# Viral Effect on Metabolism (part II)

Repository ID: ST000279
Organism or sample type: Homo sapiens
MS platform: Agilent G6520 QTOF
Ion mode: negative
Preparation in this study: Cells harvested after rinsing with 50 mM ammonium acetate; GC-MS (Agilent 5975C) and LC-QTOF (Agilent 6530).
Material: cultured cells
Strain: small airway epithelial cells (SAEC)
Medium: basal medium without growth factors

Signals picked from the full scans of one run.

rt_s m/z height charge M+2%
607 320.096 2.2e4 - -
608 483.099 9.2e3 1 -
608 521.151 7.3e3 - -
609 779.233 2.4e4 1 -
609 579.173 2.4e4 1 -
609 661.174 7.6e3 - -
609 1033.306 3.8e3 1 38
609 861.236 3.6e3 - -
609 501.171 3.6e3 - -
610 237.091 3.8e6 1 5
610 497.171 5.8e5 - -
610 475.189 2.3e5 1 12
610 757.252 1.0e5 1 20
610 499.169 6.5e4 - -
610 1017.333 5.7e4 1 30
610 321.092 1.1e4 - -
611 519.153 5.5e4 1 -
611 401.096 3.5e4 1 9
611 513.144 8.3e3 - -
611 773.224 4.1e3 1 34
612 319.094 1.7e5 - -
612 601.155 1.2e4 - -
612 995.351 8.8e3 1 35
613 1039.315 1.1e4 1 32
613 839.250 5.4e3 - -
614 411.058 4.2e3 - -
614 908.271 3.8e3 1 25
615 261.070 8.5e3 - -
615 1123.297 6.8e3 1 -
615 781.233 5.4e3 - -
615 683.157 4.8e3 - -
615 864.220 4.0e3 1 21
616 449.161 2.4e4 - -
616 648.194 6.0e3 - -
617 603.137 1.0e4 1 15
617 685.139 6.3e3 - -
618 259.073 1.4e5 1 -
618 388.115 2.6e4 1 9
618 541.136 1.6e4 1 14
618 863.217 1.1e4 - -
618 235.076 8.2e3 - -
618 1145.279 4.1e3 1 35
619 341.076 3.7e4 1 -
619 423.078 1.4e4 1 -
619 505.080 4.9e3 - -
619 670.177 4.0e3 1 18
620 885.198 7.1e3 1 -
620 450.164 6.0e3 - -
620 907.180 4.5e3 - -
621 625.117 1.2e4 1 14
621 257.055 1.2e4 1 -
621 381.067 8.1e3 1 -
622 647.099 8.7e3 1 15
622 410.097 6.4e3 - -
622 425.061 4.8e3 1 -
623 299.065 1.9e4 1 -
623 507.061 6.2e3 1 -
623 337.051 4.4e3 - -
623 589.064 3.7e3 1 -
623 731.082 3.7e3 1 -
625 365.036 2.2e4 1 10
625 432.080 5.0e3 1 -
625 753.064 4.0e3 - -
625 487.028 3.6e3 - -
626 129.039 1.2e4 - -
626 405.029 1.1e4 1 -
626 447.039 7.8e3 1 -
626 547.211 3.6e3 1 -
627 471.001 8.7e3 1 -
627 576.965 4.4e3 - -
628 210.038 8.1e3 - -
629 128.035 1.9e5 - -
629 305.023 8.0e3 - -
629 232.020 5.1e3 - -
629 510.993 5.0e3 1 16
630 387.025 3.8e3 - -
631 150.017 1.5e4 1 -
632 340.106 1.2e4 - -
632 255.981 5.1e3 - -
635 141.017 1.3e5 1 -
636 328.983 1.2e4 - -
636 204.970 8.8e3 - -
637 246.981 2.0e4 - -
637 223.020 7.6e3 - -
637 345.013 6.6e3 - -
638 181.008 1.0e4 - -
638 368.975 5.4e3 - -
638 263.011 4.3e3 - -
638 434.947 4.1e3 - -
639 410.988 6.5e3 - -
640 59.015 3.4e4 - -
641 270.942 9.5e3 - -
641 280.978 3.6e3 - -
643 289.073 4.0e3 - -
644 294.903 1.6e4 - -
644 286.973 8.7e3 - -
644 334.895 8.6e3 - -
644 198.965 7.0e3 - -
644 352.944 6.7e3 - -
645 176.983 1.7e4 - -
645 400.866 9.7e3 1 -
647 247.043 6.8e3 - -
647 310.932 5.7e3 - -
649 188.939 3.0e4 - -
649 228.931 1.0e4 - -
649 116.964 5.8e3 - -
652 462.990 5.2e3 - -
654 357.170 5.5e3 - -
655 227.101 2.0e4 1 -
655 357.026 8.0e3 - -
655 203.056 4.4e3 - -
655 309.103 3.9e3 - -
655 502.983 3.8e3 - -
656 167.080 9.7e3 - -
656 267.093 7.1e3 - -
656 247.047 7.1e3 - -
656 251.062 6.1e3 - -
656 333.065 5.1e3 - -
657 145.098 9.7e4 1 1
657 185.091 9.5e3 - -
657 313.185 7.0e3 1 -
657 397.018 4.7e3 - -
658 291.058 7.0e3 - -
658 263.068 5.2e3 - -
659 568.954 3.6e3 - -
666 285.046 4.7e3 - -
668 122.968 7.7e3 - -
675 305.026 4.1e3 - -
687 291.055 4.1e3 - -
705 135.030 3.9e3 - -
718 245.043 5.3e3 1 -
723 156.990 4.7e3 - -
730 249.034 5.4e3 - -
732 172.958 1.3e4 - -
732 195.051 1.1e4 - -
738 247.045 1.2e4 - -
738 487.282 5.1e3 - -
739 151.026 1.1e4 1 -
744 310.877 3.9e3 - -
744 244.906 3.8e3 - -
748 220.888 5.6e3 - -
749 233.046 6.3e3 - -
751 204.913 1.4e4 - -
756 122.968 1.0e4 - -
756 138.942 9.1e3 - -
758 333.059 4.1e3 - -
764 249.026 4.6e3 - -
766 253.020 4.3e3 - -
768 489.282 4.1e3 - -
773 416.268 6.3e3 - -
776 154.012 5.4e3 - -
776 459.310 4.3e3 - -
778 132.030 1.2e4 - -
780 289.966 4.5e3 - -
781 223.994 5.8e3 - -
781 301.065 3.7e3 - -
783 168.028 7.5e4 1 2
783 353.035 2.1e4 - -
783 102.056 7.3e3 - -
783 390.991 4.6e3 - -
784 146.046 6.1e5 1 1
784 315.080 9.1e4 1 3
784 337.062 3.1e4 1 -
784 331.054 2.7e4 1 10
784 359.044 1.4e4 1 -
785 128.035 6.4e4 1 -
785 184.002 2.2e4 1 9
785 375.017 1.4e4 1 11
785 544.052 5.7e3 1 16
785 528.078 4.7e3 - -
785 369.010 3.9e3 1 20
786 831.136 5.6e3 1 -
788 540.052 2.2e4 1 6
788 662.100 1.8e4 1 9
788 208.020 8.5e3 - -
790 273.992 4.5e3 - -
791 562.033 5.6e3 1 -
794 249.030 3.7e3 - -
797 247.050 6.5e3 - -
798 256.236 3.6e3 - -
799 122.968 9.8e3 - -
806 188.939 7.8e3 - -
814 249.027 4.3e3 - -
815 177.042 6.0e3 - -
817 208.071 5.8e3 - -
818 204.913 9.4e3 - -
818 416.269 6.8e3 - -
824 459.310 4.8e3 - -
829 233.046 7.0e3 - -
831 220.887 4.6e3 - -
832 138.942 8.6e3 - -
834 285.098 5.1e3 - -
836 275.118 3.9e3 - -
837 607.383 3.9e3 - -
842 434.296 6.5e3 - -
842 274.103 4.6e3 - -
844 487.282 4.4e3 - -
847 435.285 3.7e3 - -
848 390.253 5.0e3 - -
848 447.273 4.5e3 - -
862 473.283 3.8e3 - -
867 249.025 4.6e3 - -
869 433.295 2.0e4 - -
870 175.043 1.1e5 1 -
882 350.040 1.1e4 - -
882 366.014 9.5e3 - -
882 143.046 4.8e3 - -
882 673.097 3.8e3 1 -
883 306.077 4.7e5 1 6
883 328.058 6.1e4 1 7
883 344.031 2.4e4 1 14
883 272.089 2.0e4 1 -
883 635.140 1.3e4 1 17
883 651.114 4.8e3 1 27
883 128.036 4.1e3 - -
884 657.122 4.7e3 1 21
899 345.080 2.6e4 1 13
899 172.037 2.2e4 2 -
899 367.061 8.9e3 1 -
899 173.034 3.7e3 - -
903 202.059 3.8e3 - -
909 249.024 4.1e3 - -
909 408.280 3.7e3 - -
911 338.085 8.7e3 1 -
913 285.046 5.4e3 1 -
916 253.021 6.3e3 - -
917 351.012 3.6e3 - -
918 329.031 1.3e4 1 -
922 172.958 2.0e4 - -
922 188.057 1.8e4 1 -
922 581.368 7.1e3 - -
924 174.045 9.2e3 - -
924 218.068 5.4e3 1 -
927 435.285 3.6e3 - -
928 161.046 1.6e4 1 -
929 238.979 5.1e3 - -
930 129.020 3.8e3 - -
932 130.994 3.8e3 - -
933 147.030 1.2e4 - -
933 353.049 6.8e3 1 12
935 115.004 1.9e4 1 -
936 133.014 8.4e4 1 2
936 71.015 3.9e3 - -
941 188.980 6.7e3 - -
941 112.041 6.5e3 - -
945 229.012 7.1e3 1 -
945 628.055 5.4e3 1 -
946 606.073 2.4e4 1 7
947 171.007 7.5e3 - -
948 259.022 8.4e3 - -
949 289.034 6.2e3 - -
949 96.970 3.8e3 - -
951 265.042 3.5e4 - -
951 247.053 4.5e3 - -
953 565.046 3.2e4 1 6
955 587.027 5.4e3 1 -
958 136.937 3.8e3 - -
959 322.044 1.3e4 1 -
959 664.116 3.8e3 1 -
960 154.947 1.3e4 - -
960 425.079 6.5e3 1 14
962 407.279 1.2e4 - -
965 449.289 3.7e3 - -
969 323.028 1.4e4 1 -
971 346.055 1.5e5 1 2
971 384.010 6.7e3 1 14
971 693.116 4.9e3 1 -
971 134.047 4.1e3 - -
972 368.037 1.8e4 - -
975 982.019 1.3e4 - -
978 165.020 8.1e5 1 1
978 121.030 6.9e5 1 1
978 353.027 1.4e4 1 -
979 77.040 4.4e4 - -
979 187.001 1.9e4 1 4
979 202.975 6.0e3 1 15
982 275.220 9.8e3 - -
985 255.246 9.1e3 - -
985 449.310 3.7e3 - -
986 119.025 6.6e3 1 -
986 233.058 5.4e3 - -
987 208.082 4.6e3 - -
987 122.976 4.3e3 - -
988 175.053 6.6e4 - -
988 433.315 1.9e4 1 -
988 275.234 1.1e4 - -
988 581.394 7.3e3 1 -
988 390.273 5.0e3 - -
988 447.295 4.1e3 - -
991 187.001 4.0e3 - -
993 122.968 4.8e3 - -
1003 78.960 3.8e3 - -
1005 174.949 8.2e3 - -
1006 306.076 3.7e3 - -
1009 317.057 4.2e3 1 -
1010 611.143 1.2e4 1 17
1025 362.050 2.0e4 1 -
1036 247.057 4.8e3 - -
1051 581.368 7.2e3 - -
1056 390.253 4.9e3 - -
1071 191.020 1.9e4 1 -
1071 116.026 5.7e3 - -
1072 197.040 4.4e4 - -
1078 579.026 1.4e4 1 6
1079 473.281 3.7e3 - -
1100 402.010 5.6e3 1 -
1108 434.297 6.7e3 - -
1112 476.335 3.7e3 - -
1118 402.994 7.9e3 1 10
1118 435.286 3.9e3 - -
1123 463.977 4.1e3 1 -
1124 426.021 6.9e4 1 3
1124 441.040 1.0e4 - -
1124 448.002 9.6e3 1 -
1133 447.273 4.5e3 - -
1155 320.062 2.5e4 1 4
1155 302.052 1.5e4 1 -
1155 240.052 3.6e3 1 -
1156 342.043 8.5e3 - -
1162 338.990 6.6e3 1 -
1172 442.015 1.5e4 1 4
1180 408.281 4.7e3 - -
1230 505.987 2.4e4 1 4
1231 527.966 5.4e3 - -
1280 521.981 5.3e3 1 -
1312 210.918 3.6e3 - -
1314 247.056 4.1e3 - -
1341 247.055 4.5e3 - -
1415 335.901 4.4e3 - -
1417 210.920 4.3e3 - -
1447 338.896 3.9e3 - -
1453 208.935 3.7e3 - -
1467 258.921 9.7e3 - -
1472 474.841 4.2e3 - -
1479 396.864 7.7e3 1 -
1481 194.940 6.9e3 - -
1484 336.898 1.6e4 1 -
1486 116.963 5.0e3 1 -
1489 286.912 4.3e3 - -
1532 292.891 1.2e4 - -
1545 234.923 3.9e3 - -
1552 233.924 4.4e3 - -
1555 210.920 3.8e3 - -
1566 247.055 4.9e3 - -
1583 310.901 5.7e3 - -
1584 232.925 2.6e4 - -
1594 156.947 6.0e3 - -
1595 136.937 1.7e4 - -
1595 173.958 1.2e4 - -
1595 186.975 3.8e3 - -
1595 312.987 3.6e3 - -
1597 172.958 1.0e5 - -
1597 174.956 8.9e3 - -
1597 155.947 7.1e3 - -
1598 154.948 6.5e4 - -
1603 271.031 6.2e3 1 -
1605 459.310 6.3e3 - -
1607 450.313 4.1e3 - -
1608 275.221 2.6e4 - -
1608 447.275 6.4e3 - -
1608 315.254 5.4e3 1 -
1608 318.263 4.5e3 - -
1608 599.378 4.3e3 - -
1609 416.269 7.6e3 - -
1609 435.285 7.1e3 - -
1609 230.989 6.1e3 - -
1610 583.342 4.0e3 - -
1611 390.254 9.5e3 - -
1611 476.335 6.8e3 - -
1611 582.370 5.2e3 - -
1611 609.352 5.1e3 - -
1611 276.223 4.4e3 - -
1612 407.280 2.8e4 1 8
1612 280.984 8.8e3 1 -
1612 235.182 6.6e3 - -
1612 449.290 6.5e3 - -
1613 433.296 4.2e4 1 -
1613 344.990 4.0e3 - -
1614 581.368 1.3e4 - -
1614 330.985 8.9e3 1 -
1614 591.336 5.1e3 - -
1615 607.384 6.5e3 - -
1615 394.976 5.6e3 - -
1616 380.977 5.4e3 - -
1616 461.295 5.3e3 1 78
1616 473.281 4.6e3 - -
1616 444.972 3.9e3 - -
1616 365.228 3.8e3 1 -
1616 432.265 3.6e3 - -
1616 391.250 3.6e3 - -
1617 196.996 4.0e3 - -
1620 265.149 7.3e4 1 7
1620 281.250 9.2e3 1 -
1620 174.060 4.1e3 - -
1623 248.974 8.8e4 - -
1624 293.180 3.5e4 1 7
1626 473.285 3.8e3 - -
1627 321.210 8.4e3 1 13
1628 253.021 1.2e4 - -
1635 351.094 3.9e3 - -
